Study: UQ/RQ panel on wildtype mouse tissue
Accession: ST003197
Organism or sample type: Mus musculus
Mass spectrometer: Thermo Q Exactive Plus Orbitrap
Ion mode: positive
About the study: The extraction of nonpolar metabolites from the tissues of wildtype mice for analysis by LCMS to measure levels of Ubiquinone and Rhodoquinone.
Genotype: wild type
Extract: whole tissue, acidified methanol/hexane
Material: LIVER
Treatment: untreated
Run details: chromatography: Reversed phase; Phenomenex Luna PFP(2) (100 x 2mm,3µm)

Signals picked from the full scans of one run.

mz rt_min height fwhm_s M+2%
888.584 10.53 2.0e4 1 -
878.569 10.54 2.1e4 33 -
816.563 10.55 3.1e4 27 -
860.536 10.55 2.3e4 2 -
905.603 10.55 2.4e4 7 -
877.565 10.55 2.0e4 1 -
772.577 10.56 1.6e4 6 -
766.769 10.56 1.5e4 2 -
867.467 10.56 1.5e4 1 -
877.567 10.56 2.3e4 3 -
754.558 10.56 2.0e4 1 -
810.588 10.56 2.6e4 4 -
903.596 10.57 2.0e4 1 -
886.566 10.58 1.8e4 1 -
860.548 10.58 2.1e4 6 -
814.530 10.58 2.1e4 13 -
810.521 10.58 2.4e4 1 -
785.577 10.58 2.2e4 1 -
867.479 10.59 1.8e4 5 -
907.509 10.60 2.0e4 2 -
882.499 10.60 1.7e4 3 -
877.564 10.60 2.0e4 16 -
854.559 10.60 2.0e4 19 -
903.580 10.60 1.8e4 7 -
810.504 10.60 2.6e4 1 -
881.512 10.60 2.0e4 7 -
906.491 10.61 1.6e4 3 -
888.580 10.61 2.2e4 3 -
878.569 10.61 1.8e4 1 -
766.828 10.61 2.4e4 33 -
850.490 10.61 2.2e4 35 -
907.516 10.61 1.8e4 2 -
826.496 10.61 1.7e4 9 -
886.566 10.62 1.7e4 1 -
881.511 10.62 2.0e4 16 -
905.594 10.62 2.3e4 2 -
779.551 10.63 2.2e4 6 -
811.505 10.63 1.7e4 3 -
864.437 10.63 2.0e4 3 -
886.568 10.64 1.8e4 2 -
905.600 10.64 2.4e4 4 -
704.584 10.65 2.6e4 31 -
820.452 10.65 1.9e4 9 -
886.545 10.65 1.9e4 9 -
888.568 10.65 2.2e4 5 -
810.514 10.66 2.5e4 4 -
766.768 10.66 1.6e4 22 -
835.579 10.67 1.7e4 2 -
820.582 10.67 1.7e4 5 -
820.598 10.69 2.2e4 1 -
905.605 10.69 2.3e4 3 -
754.557 10.69 1.6e4 5 -
903.578 10.70 1.9e4 11 -
860.535 10.70 1.8e4 8 -
817.556 10.70 1.7e4 11 -
906.470 10.71 2.3e4 5 -
864.438 10.71 2.3e4 5 -
814.533 10.71 1.9e4 13 -
810.506 10.71 1.9e4 2 -
907.509 10.72 2.2e4 16 -
861.544 10.72 1.6e4 17 -
795.571 10.73 1.6e4 10 -
766.305 10.73 1.5e4 7 -
818.431 10.73 2.0e4 2 -
776.548 10.73 1.8e4 6 -
866.452 10.74 3.2e4 23 -
883.516 10.74 1.9e4 20 -
867.471 10.74 1.7e4 3 -
838.564 10.74 1.5e4 2 -
728.544 10.75 1.8e4 13 -
820.439 10.76 2.4e4 9 -
885.552 10.76 3.5e4 10 -
818.443 10.76 2.1e4 4 -
821.451 10.77 1.6e4 9 -
882.501 10.77 2.6e4 10 -
864.452 10.77 1.9e4 2 -
860.553 10.77 1.7e4 1 -
854.558 10.77 1.6e4 1 -
909.537 10.78 2.1e4 6 -
905.596 10.78 2.2e4 12 -
864.443 10.78 1.9e4 8 -
878.572 10.78 1.9e4 16 -
882.507 10.79 2.2e4 1 -
854.582 10.80 2.0e4 4 -
888.568 10.80 1.6e4 3 -
854.559 10.81 1.8e4 4 -
753.544 10.81 1.6e4 10 -
802.471 10.81 2.0e4 1 -
820.446 10.82 3.1e4 3 -
854.580 10.83 2.2e4 3 -
908.511 10.84 1.8e4 6 -
886.540 10.84 1.8e4 5 -
909.528 10.85 2.4e4 5 -
795.570 10.85 1.5e4 6 -
754.558 10.86 2.1e4 7 -
883.512 10.86 1.8e4 5 -
802.486 10.87 1.5e4 2 -
854.559 10.88 1.6e4 3 -
802.475 10.88 2.2e4 1 -
776.549 10.89 1.8e4 25 -
